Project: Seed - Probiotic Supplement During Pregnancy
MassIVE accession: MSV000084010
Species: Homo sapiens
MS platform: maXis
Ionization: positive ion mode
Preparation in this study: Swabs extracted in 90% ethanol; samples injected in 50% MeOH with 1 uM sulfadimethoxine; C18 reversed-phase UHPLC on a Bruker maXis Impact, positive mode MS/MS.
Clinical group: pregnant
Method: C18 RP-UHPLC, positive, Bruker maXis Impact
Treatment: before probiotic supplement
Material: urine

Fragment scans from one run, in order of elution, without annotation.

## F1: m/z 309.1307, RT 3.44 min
309.1295	100
133.1032	15
307.1524	13
181.0790	12
131.0835	12
307.1142	10
130.0650	10
143.0855	10
149.1003	10
145.0998	9
145.0661	8
290.1725	8
173.1298	7
183.1176	7
126.0879	7
151.1093	7
105.0711	7
275.1238	7
149.0716	6
135.1147	6
108.0447	6
84.0851	6
95.0854	6
135.0799	6
167.0892	5
85.0308	5
137.0581	5
293.1346	5

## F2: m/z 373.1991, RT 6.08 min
373.1974	100
99.0447	17
371.2173	7
100.0470	5
159.1167	4

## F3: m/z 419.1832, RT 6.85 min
419.1840	100
321.1434	12
146.9812	8
221.0551	7
285.1082	2
254.2523	2
322.1460	2
359.2224	2

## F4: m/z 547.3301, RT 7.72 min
375.1728	100
431.2351	41
319.1090	29
376.1747	21
432.2357	12
509.2782	12
487.2958	11
320.1115	7
488.2998	6
263.0482	6
377.1752	3

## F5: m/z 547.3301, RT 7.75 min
375.1726	100
431.2347	32
319.1104	30
376.1757	23
487.2978	14
509.2782	11
432.2374	9
263.0454	8
377.1789	6
320.1115	5
488.3004	3
510.2804	2

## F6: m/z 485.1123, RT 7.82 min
375.1737	100
485.1112	83
319.1096	81
263.0449	24
376.1742	15
264.0500	11
320.1110	8
431.2332	8
393.1798	5

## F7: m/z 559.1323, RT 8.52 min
559.1311	100
557.3642	4

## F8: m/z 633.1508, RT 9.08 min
633.1507	100
223.0628	1
283.0502	1
357.0734	1
184.8880	1
311.2961	1
286.0145	1
283.2638	1
631.0656	1

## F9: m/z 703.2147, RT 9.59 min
644.0078	100
355.0695	68
223.0639	36
299.0598	32
429.0885	22
281.0511	22
356.0737	17
357.0655	17
285.0095	17
359.0320	16
371.0993	16
300.0618	12
645.0131	12
361.0262	12
341.0227	11
225.0384	11
360.0194	9
184.8838	9

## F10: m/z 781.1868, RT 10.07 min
781.1876	100
357.0692	4
355.0685	3
356.0750	2
299.0628	2
359.0292	2
430.0905	1
223.0629	1
371.1024	1
225.0473	1
431.0794	1
373.1016	1
286.0139	1
73.0468	1
372.0973	1
281.0499	1
297.0847	1
416.0327	1
361.0324	1
301.0559	1
341.0215	1
447.1109	1
360.0263	1
283.0518	1
149.0428	1
226.0458	1
300.0591	1
358.0668	1

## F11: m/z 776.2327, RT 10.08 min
355.0706	100
299.0622	58
371.1044	58
356.0695	55
359.0279	49
281.0528	36
223.0619	32
285.0099	31
297.0829	29
357.0677	28
341.0180	25
149.0445	25
429.0904	19
415.0385	15
282.0529	15
445.1230	15
267.0001	14
301.0588	13
446.1134	13
372.0999	13
342.0169	11
430.0796	11
225.0453	10

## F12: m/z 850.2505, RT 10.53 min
355.0704	100
371.1014	34
356.0688	29
359.0280	25
429.0891	23
223.0635	23
299.0612	22
357.0675	18
281.0504	16
341.0159	15
372.1005	14
285.0107	12
445.1193	11
430.0894	9
373.0980	8
149.0451	7
297.0807	7
266.9973	7
300.0640	7
360.0307	7
431.0912	5
342.0187	5
225.0446	5
361.0257	5
301.0601	5
415.0354	4
224.0618	4
167.0527	3

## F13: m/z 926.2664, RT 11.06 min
355.0711	100
371.1018	34
429.0872	33
357.0696	26
359.0276	20
356.0689	20
285.0091	17
281.0502	16
360.0327	16
299.0636	15
341.0182	14
223.0620	13
445.1191	13
372.1065	10
431.0868	9
430.0895	8
373.0983	8
225.0457	7
239.0965	7
224.0647	7
167.0542	6
297.0766	5
221.0844	5
358.0665	5
282.0519	4

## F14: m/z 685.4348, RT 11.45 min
685.4344	100
622.0267	1

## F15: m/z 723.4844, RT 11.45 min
685.4348	100
686.4382	32
607.3878	13
551.3278	11
495.2659	11
663.4505	8
664.4545	5
608.3962	5
552.3287	4
687.4382	4
496.2721	4
439.2054	3

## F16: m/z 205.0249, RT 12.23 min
84.9596	100
98.9861	75
144.9922	39
81.9596	17
116.9963	12
163.0012	10
116.9571	10
102.9680	9
135.0058	5
88.9514	4
160.9367	4

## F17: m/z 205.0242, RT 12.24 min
84.9597	100
98.9860	69
144.9924	31
116.9968	17
163.0036	11
81.9601	10
102.9711	10
132.9707	5
145.9956	4
146.9483	4

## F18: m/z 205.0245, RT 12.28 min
84.9596	100
98.9858	43
144.9910	28
116.9969	14
162.9995	7
133.9719	6
132.9684	6
102.9679	5
146.9515	4
116.9756	4
